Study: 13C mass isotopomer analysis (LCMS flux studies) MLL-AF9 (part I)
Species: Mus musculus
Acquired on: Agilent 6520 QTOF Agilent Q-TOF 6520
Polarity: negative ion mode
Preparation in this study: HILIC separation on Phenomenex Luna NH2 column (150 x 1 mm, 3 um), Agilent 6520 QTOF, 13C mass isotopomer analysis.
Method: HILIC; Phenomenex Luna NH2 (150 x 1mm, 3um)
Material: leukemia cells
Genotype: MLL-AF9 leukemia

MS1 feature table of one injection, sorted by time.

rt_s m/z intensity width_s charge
1591 195.810 2.6e3 58 -
1591 693.336 2.4e3 25 -
1591 723.353 2.3e3 29 -
1591 739.354 2.3e3 26 -
1591 736.349 2.2e3 10 -
1591 677.347 2.1e3 10 -
1591 737.348 2.1e3 15 -
1591 679.329 1.9e3 6 -
1591 769.363 1.9e3 22 -
1591 499.271 1.4e3 10 -
1591 838.407 1.3e3 7 -
1591 649.324 1.2e3 26 -
1591 647.335 1.2e3 16 -
1591 724.347 1.2e3 17 -
1592 738.345 2.1e3 12 -
1592 710.340 1.9e3 29 -
1592 719.342 1.9e3 18 1
1592 219.845 1.9e3 35 -
1592 708.347 1.8e3 13 -
1592 690.342 1.8e3 10 -
1592 694.330 1.7e3 19 -
1592 676.328 1.7e3 23 -
1592 695.331 1.6e3 41 -
1592 650.303 1.5e3 16 -
1592 741.352 1.5e3 38 -
1592 654.301 1.4e3 11 -
1592 874.395 1.4e3 12 -
1592 876.390 1.4e3 8 1
1592 751.358 1.3e3 10 -
1592 729.345 1.3e3 8 -
1592 782.385 1.2e3 16 -
1593 705.344 2.6e3 17 -
1593 725.349 1.9e3 21 -
1593 679.338 1.9e3 15 -
1593 692.338 1.8e3 16 -
1593 712.329 1.6e3 10 -
1593 329.230 1.5e3 6 -
1593 620.299 1.5e3 47 -
1593 795.381 1.4e3 15 -
1593 474.228 1.3e3 12 -
1593 887.414 1.3e3 11 -
1593 255.822 1.2e3 29 -
1594 197.806 3.0e3 67 -
1594 662.320 2.2e3 11 -
1594 857.414 1.5e3 32 -
1594 871.424 1.4e3 22 -
1594 783.372 1.2e3 12 1
1595 293.174 5.1e3 7 -
1595 855.424 2.2e3 20 -
1595 675.339 2.1e3 40 -
1595 727.354 1.6e3 47 1
1595 548.126 1.5e3 7 -
1595 698.342 1.5e3 14 -
1595 757.367 1.4e3 27 -
1595 856.417 1.3e3 14 -
1595 781.386 1.3e3 25 -
1595 618.324 1.3e3 17 -
1595 765.368 1.3e3 20 -
1595 796.381 1.2e3 15 -
1595 577.263 1.2e3 14 -
1596 661.370 3.1e3 51 -
1596 711.339 2.1e3 21 -
1596 527.277 2.0e3 44 -
1596 690.349 1.8e3 33 -
1596 171.138 1.5e3 11 -
1596 696.328 1.3e3 11 -
1596 165.040 1.3e3 8 -
1596 815.382 1.2e3 24 -
1596 949.433 1.2e3 22 -
1596 904.416 1.2e3 34 1
1597 471.257 1.6e3 30 -
1597 740.353 1.5e3 15 -
1597 530.291 1.4e3 9 -
1597 771.370 1.4e3 28 -
1597 257.818 1.2e3 22 -
1598 697.344 2.8e3 48 -
1598 875.403 1.7e3 38 -
1598 514.288 1.4e3 10 -
1598 543.285 1.3e3 9 -
1598 767.372 1.3e3 19 -
1598 473.249 1.3e3 11 -
1598 445.227 1.3e3 23 -
1599 837.421 3.0e3 20 1
1599 713.336 1.7e3 19 -
1599 500.268 1.4e3 32 -
1600 691.343 3.0e3 36 -
1600 753.374 2.8e3 35 1
1600 677.331 2.3e3 34 -
1600 873.404 1.9e3 29 -
1600 947.436 1.6e3 17 -
1600 646.311 1.5e3 15 -
1601 472.247 3.1e3 71 1
1601 931.426 2.0e3 22 1
1601 504.270 1.7e3 27 -
1601 446.233 1.5e3 25 -
1601 477.261 1.4e3 27 -
1601 813.395 1.4e3 15 -
1601 789.358 1.3e3 40 -
1601 845.405 1.2e3 16 -
1602 470.254 4.9e3 84 -
1602 513.292 3.6e3 29 -
1602 500.655 3.1e3 7 2
1602 330.974 1.7e3 8 -
1602 458.224 1.7e3 16 -
1602 519.267 1.7e3 30 -
1602 965.433 1.3e3 16 -
1602 647.342 1.2e3 24 -
1603 515.279 4.3e3 65 1
1603 689.348 3.0e3 35 -
1603 315.253 2.9e3 7 -
1603 1002.325 2.5e3 8 1
1603 699.344 2.3e3 39 1
1603 351.228 2.3e3 6 -
1603 847.388 1.4e3 23 1
1604 273.153 3.9e3 11 -
1604 663.345 3.2e3 34 -
1604 929.432 2.0e3 21 1
1604 505.271 2.0e3 50 -
1604 811.407 1.3e3 35 -
1604 331.103 1.3e3 9 -
1605 236.174 4.8e3 5 -
1605 380.974 1.7e3 6 -
1605 514.292 1.6e3 43 -
1605 199.170 1.5e3 7 -
1606 501.662 3.8e3 8 2
1606 791.354 1.5e3 48 -
1606 121.036 1.3e3 7 -
1607 729.353 1.5e3 24 -
1607 741.364 1.2e3 13 -
1608 1004.337 2.9e3 10 1
1608 662.358 1.5e3 18 -
1608 494.967 1.4e3 9 -
1609 529.286 3.4e3 38 -
1609 199.804 1.7e3 45 -
1610 516.272 1.5e3 8 -
1610 713.344 1.5e3 16 -
1611 455.131 4.6e3 8 1
1611 503.271 4.3e3 53 -
1611 489.273 3.3e3 52 -
1611 531.283 1.9e3 54 -
1611 429.005 1.6e3 10 -
1611 360.144 1.2e3 35 -
1612 393.030 2.4e3 13 -
1612 665.328 2.2e3 45 -
1612 679.218 2.2e3 8 1
1612 363.052 2.1e3 9 -
1612 544.964 1.9e3 6 -
1612 490.267 1.3e3 50 -
1613 227.200 4.5e3 7 -
1613 446.020 2.1e3 11 -
1613 562.119 1.8e3 7 -
1613 401.196 1.7e3 32 -
1613 303.146 1.7e3 9 -
1614 480.969 1.2e3 8 -
1615 513.294 3.8e3 27 -
1615 353.014 2.9e3 9 1
1615 444.236 2.7e3 27 -
1615 267.167 2.6e3 7 -
1615 488.268 2.1e3 50 -
1615 279.231 2.1e3 7 -
1615 403.046 1.8e3 10 -
1615 358.156 1.7e3 58 -
1615 530.292 1.6e3 25 -
1616 223.027 5.0e3 10 1
1616 241.216 3.7e3 9 -
1616 517.268 2.9e3 54 -
1616 502.256 2.6e3 50 -
1616 458.220 2.1e3 43 -
1616 594.962 1.8e3 7 -
1616 253.217 1.6e3 8 -
1616 681.340 1.4e3 28 -
1616 315.110 1.2e3 37 -
1617 460.228 2.1e3 54 -
1617 236.178 1.6e3 11 -
1618 545.286 1.7e3 69 -
1618 593.144 1.3e3 9 -
1619 501.264 3.9e3 56 -
1619 486.249 2.7e3 62 -
1619 505.266 1.7e3 10 -
1619 183.012 1.3e3 9 -
1619 644.960 1.3e3 8 -
1620 415.176 1.9e3 48 -
1620 372.132 1.8e3 25 -
1620 635.351 1.7e3 28 -
1620 401.191 1.6e3 14 -
1620 328.168 1.4e3 11 -
1621 293.175 3.2e3 17 -
1621 306.075 2.6e3 42 -
1621 331.105 2.3e3 14 -
1621 332.915 2.2e3 28 -
1621 388.130 2.2e3 37 -
1621 314.904 1.8e3 18 -
1621 504.264 1.5e3 22 -
1622 271.155 3.2e3 24 -
1622 445.225 2.3e3 14 -
1622 543.286 1.6e3 26 -
1622 171.137 1.5e3 43 -
1622 331.917 1.5e3 31 -
1622 473.246 1.3e3 11 -
1622 729.356 1.2e3 21 -
1623 249.159 4.6e3 11 -
1623 425.058 3.3e3 8 -
1623 666.322 1.4e3 36 -
1623 329.920 1.4e3 24 -
1623 422.108 1.4e3 15 -
1624 329.090 1.8e3 23 -
1624 426.054 1.5e3 7 -
1624 694.956 1.5e3 9 -
1625 347.106 5.3e3 7 1
1625 423.060 3.5e3 9 -
1625 529.287 3.3e3 21 -
1625 288.095 3.0e3 5 -
1625 307.193 2.5e3 7 -
1625 269.246 2.3e3 12 -
1625 330.079 1.6e3 23 -
1625 397.010 1.4e3 13 -
1625 480.179 1.2e3 13 -
1625 337.202 1.2e3 8 -
1625 336.897 1.2e3 25 -
1626 463.031 2.8e3 12 1
1626 269.248 2.5e3 12 -
1626 499.278 2.5e3 46 -
1626 449.034 1.7e3 8 -
1626 477.051 1.7e3 4 -
1626 497.283 1.7e3 14 -
1626 417.184 1.5e3 60 -
1626 420.083 1.5e3 9 -
1626 421.074 1.4e3 8 -
1626 195.031 1.3e3 37 -
1626 299.078 1.3e3 9 -
1627 615.169 1.3e3 20 -
1628 419.086 3.4e3 9 -
1628 525.116 2.1e3 7 1
1628 474.232 1.6e3 41 -
1628 343.090 1.3e3 5 -
1628 198.953 1.2e3 37 -
1629 331.102 2.9e3 9 -
1629 273.154 1.2e3 26 -
1630 401.196 1.5e3 34 -
1630 261.055 1.3e3 54 -
1631 527.275 1.8e3 24 -
1631 458.228 1.7e3 13 -
1632 513.068 2.6e3 11 -
1632 515.067 1.8e3 11 -
1632 514.068 1.6e3 11 -
1632 415.178 1.5e3 46 -
1632 913.484 1.4e3 27 -
1633 597.097 2.8e3 11 -
1633 587.106 2.6e3 29 1
1634 526.137 1.3e3 4 -
1634 505.027 1.2e3 9 -
1634 699.346 1.2e3 25 -
1635 387.061 5.2e3 10 1
1635 446.227 1.8e3 26 -
1636 349.086 2.7e3 15 -
1636 649.209 2.7e3 18 -
1636 284.267 1.7e3 13 -
1636 484.135 1.5e3 24 -
1637 559.177 1.5e3 29 -
1637 516.273 1.4e3 7 -
1637 497.058 1.2e3 14 -
1638 941.514 2.2e3 52 -
1638 589.154 1.4e3 7 -
1638 471.104 1.4e3 19 -
1638 945.518 1.3e3 13 -
1638 372.132 1.3e3 7 -
1639 483.133 3.8e3 21 -
1639 944.528 2.1e3 34 -
1639 621.439 1.8e3 51 -
1639 651.202 1.4e3 14 -
1639 623.088 1.4e3 22 -
1639 504.094 1.4e3 20 -
1639 967.014 1.4e3 15 2
1640 569.095 2.5e3 31 1
1640 599.096 2.1e3 18 -
1640 537.041 2.1e3 14 -
1640 362.117 1.5e3 8 -
1640 483.255 1.3e3 19 -
1640 591.164 1.3e3 20 -
1641 957.251 2.5e3 20 -
1641 551.086 1.3e3 6 -
1642 525.133 4.1e3 15 -
1642 224.026 1.9e3 11 -
1642 482.252 1.6e3 26 -
1642 493.105 1.6e3 10 -
1642 942.516 1.3e3 65 -
1642 225.025 1.3e3 10 -
1643 343.085 2.9e3 11 -
1643 965.513 2.8e3 28 1
1643 344.087 1.2e3 5 -
1644 958.251 2.1e3 18 1
1644 458.233 1.4e3 6 -
1645 1140.076 2.6e3 13 2
1646 526.137 1.6e3 12 -
1647 897.283 3.6e3 16 1
1647 452.160 2.2e3 15 -
1647 793.312 1.9e3 12 1
1647 427.050 1.2e3 9 -
1648 451.160 4.4e3 13 -
1648 425.055 2.0e3 12 -
1648 916.502 1.7e3 52 -
1648 818.314 1.5e3 10 -
1649 943.529 3.1e3 50 -
1649 547.103 2.9e3 8 1
1650 134.893 2.7e3 108 -
1650 457.748 1.4e3 54 -
1651 458.230 1.7e3 15 -
1653 471.258 3.1e3 68 2
1653 458.240 1.6e3 28 -
1654 607.056 3.9e3 19 1
1654 889.484 1.7e3 31 -
1654 457.744 1.3e3 29 -
1654 422.104 1.2e3 10 -
1654 402.050 1.2e3 47 -
1655 261.055 1.9e3 18 -
1655 422.109 1.3e3 33 -
1656 419.083 4.2e3 16 1
1656 621.116 3.4e3 11 1
1656 459.068 2.9e3 7 -
1656 543.114 2.9e3 5 -
1656 211.077 2.5e3 8 -
1656 741.523 2.1e3 18 -
1656 481.102 2.1e3 8 -
1656 601.117 1.8e3 17 -
1656 248.041 1.5e3 7 -
1656 489.268 1.5e3 5 -
1657 599.109 5.1e3 22 1
1657 617.121 4.4e3 14 1
1657 623.102 2.3e3 13 1
1657 289.061 2.3e3 22 -
1657 400.053 2.2e3 58 -
1657 423.092 2.2e3 94 -
1657 716.067 1.5e3 11 -
1657 389.125 1.4e3 10 -
1657 502.259 1.3e3 15 -
1658 915.501 3.2e3 66 -
1658 480.105 2.8e3 11 -
1658 259.920 2.5e3 39 -
1658 597.106 1.9e3 17 -
1658 405.034 1.4e3 14 -
1658 475.076 1.2e3 9 -
1658 312.170 1.2e3 34 -
1659 330.918 3.9e3 125 -
1659 345.086 3.9e3 13 -
1659 619.127 2.9e3 23 1
1659 671.128 2.4e3 8 -
1659 195.032 1.3e3 58 -
1660 713.062 3.5e3 12 1
1660 673.120 1.8e3 15 -
1660 273.154 1.4e3 14 -
1660 419.254 1.4e3 11 -
1660 450.101 1.4e3 12 -
1660 328.035 1.2e3 27 -
1662 726.453 1.9e3 31 -
1662 763.522 1.6e3 37 -
1662 482.249 1.3e3 13 -
1662 248.045 1.2e3 19 -
1663 211.078 3.3e3 19 -
1663 545.116 1.7e3 12 -
1663 698.496 1.4e3 5 -
1664 613.158 4.6e3 14 1
1664 434.135 3.0e3 8 -
1664 752.464 1.7e3 14 -
1664 461.266 1.3e3 22 -
1664 236.175 1.2e3 21 -
1665 271.156 3.8e3 84 -
1665 671.140 3.2e3 10 1
1665 790.540 1.2e3 32 -
1666 543.124 2.7e3 8 -
1666 472.251 1.8e3 42 -
1666 128.034 1.4e3 307 -
1667 889.576 1.9e3 5 -
1668 643.116 1.2e3 29 -
1669 715.509 4.0e3 75 1
1669 846.497 1.5e3 12 -
1669 753.463 1.2e3 12 -
1669 852.138 1.2e3 29 -
1670 331.102 1.9e3 31 -
1670 343.086 1.9e3 16 -
1670 752.474 1.8e3 7 -
1670 330.079 1.6e3 39 -
1670 458.233 1.5e3 17 -
1670 587.104 1.3e3 14 -
1670 121.030 1.2e3 14 -
1670 256.233 1.2e3 9 -
1671 345.085 3.6e3 20 -
1671 1141.585 1.4e3 48 -
1671 489.273 1.3e3 24 -
1671 389.122 1.3e3 6 -
1672 208.934 1.9e3 46 -
1673 789.537 4.3e3 51 -
1673 958.517 4.2e3 23 2
1674 763.172 3.5e3 14 1
1674 347.086 1.7e3 24 -
1674 273.151 1.4e3 10 -
1675 946.011 1.9e3 32 2
1675 585.108 1.7e3 15 -
1676 695.462 1.8e3 53 -
1677 844.490 2.8e3 42 -
1677 731.112 2.3e3 26 -
